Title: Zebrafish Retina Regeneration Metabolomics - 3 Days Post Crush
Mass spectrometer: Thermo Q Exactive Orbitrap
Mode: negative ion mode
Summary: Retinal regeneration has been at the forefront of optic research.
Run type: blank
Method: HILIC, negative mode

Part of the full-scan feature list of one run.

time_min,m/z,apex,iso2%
6.12,233.924,3.2e5,-
6.19,91.002,1.2e7,-
6.19,115.919,3.7e6,-
6.20,116.927,1.0e7,-
6.22,387.114,1.3e6,-
6.22,377.085,9.7e5,32
6.22,341.109,4.5e5,-
6.22,257.974,4.1e5,-
6.22,404.104,3.2e5,-
6.22,229.937,2.2e5,-
6.22,188.941,1.6e5,-
6.22,455.102,1.6e5,-
6.24,231.931,4.1e6,-
6.24,208.934,2.4e6,-
6.24,187.941,1.4e6,3
6.24,232.931,4.9e5,-
6.24,235.953,4.6e5,-
6.24,313.931,2.6e5,-
6.24,209.934,2.4e5,-
6.26,91.002,1.2e7,-
6.26,385.873,1.9e5,-
6.27,112.984,4.8e6,-
6.27,240.911,3.0e5,-
6.27,160.024,2.1e5,-
6.40,91.002,1.2e7,-
6.40,112.984,4.8e6,-
6.41,116.927,9.8e6,-
6.41,215.009,5.0e6,-
6.50,116.927,9.2e6,-
6.54,146.938,1.2e6,-
6.55,112.984,4.7e6,-
6.61,91.002,1.2e7,-
6.61,258.916,1.8e5,-
6.62,190.928,1.4e6,-
6.62,174.955,3.9e5,-
6.66,91.002,1.1e7,-
6.66,116.927,8.3e6,-
6.71,116.927,8.2e6,-
6.75,215.009,4.6e6,-
6.78,91.002,1.2e7,-
6.80,115.919,2.7e6,-
6.83,116.927,8.1e6,-
6.85,91.002,1.2e7,-
6.89,91.002,1.1e7,-
6.89,215.009,4.7e6,-
6.90,112.984,4.7e6,-
6.95,215.009,4.5e6,-
7.11,91.002,1.2e7,-
7.16,116.927,7.6e6,-
7.20,116.927,7.8e6,-
7.25,174.955,5.5e5,-
7.25,199.892,2.1e5,-
7.27,196.894,2.8e5,-
7.27,232.944,1.6e5,-
7.27,267.880,1.5e5,-
7.29,164.956,8.2e5,-
7.29,264.882,1.5e5,-
7.30,91.002,1.2e7,-
7.32,115.919,2.4e6,-
7.34,116.927,8.5e6,-
7.34,215.009,4.1e6,-
7.36,96.968,1.5e6,-
7.37,91.002,1.1e7,-
7.39,115.919,2.4e6,-
7.41,216.928,2.6e5,-
7.43,116.927,8.8e6,-
7.43,112.984,3.8e6,-
7.44,115.919,2.4e6,-
7.46,116.927,9.5e6,-
7.48,215.009,4.1e6,-
7.51,112.984,3.8e6,-
7.55,116.927,9.8e6,-
7.58,91.002,1.1e7,-
7.62,116.927,9.9e6,-
7.67,91.002,1.1e7,-
7.69,142.981,2.1e5,-
7.72,112.984,3.9e6,-
7.74,142.981,2.3e5,-
7.79,91.002,1.1e7,-
7.83,174.955,6.4e5,-
7.86,91.002,1.1e7,-
7.90,215.009,3.9e6,-
7.91,116.927,8.8e6,-
7.93,112.984,3.7e6,-
7.95,91.002,1.1e7,-
7.95,116.927,7.8e6,-
8.00,146.965,5.6e5,-
8.05,231.931,2.8e6,-
8.05,134.894,2.5e5,-
8.05,179.882,2.1e5,-
8.07,273.891,1.7e6,-
8.07,213.879,6.9e5,-
8.07,216.853,5.5e5,-
8.07,164.947,5.0e5,-
8.07,177.902,4.9e5,-
8.07,216.909,3.9e5,-
8.07,133.013,3.7e5,-
8.07,274.891,3.5e5,-
8.07,186.929,3.2e5,-
8.07,98.955,2.8e5,-
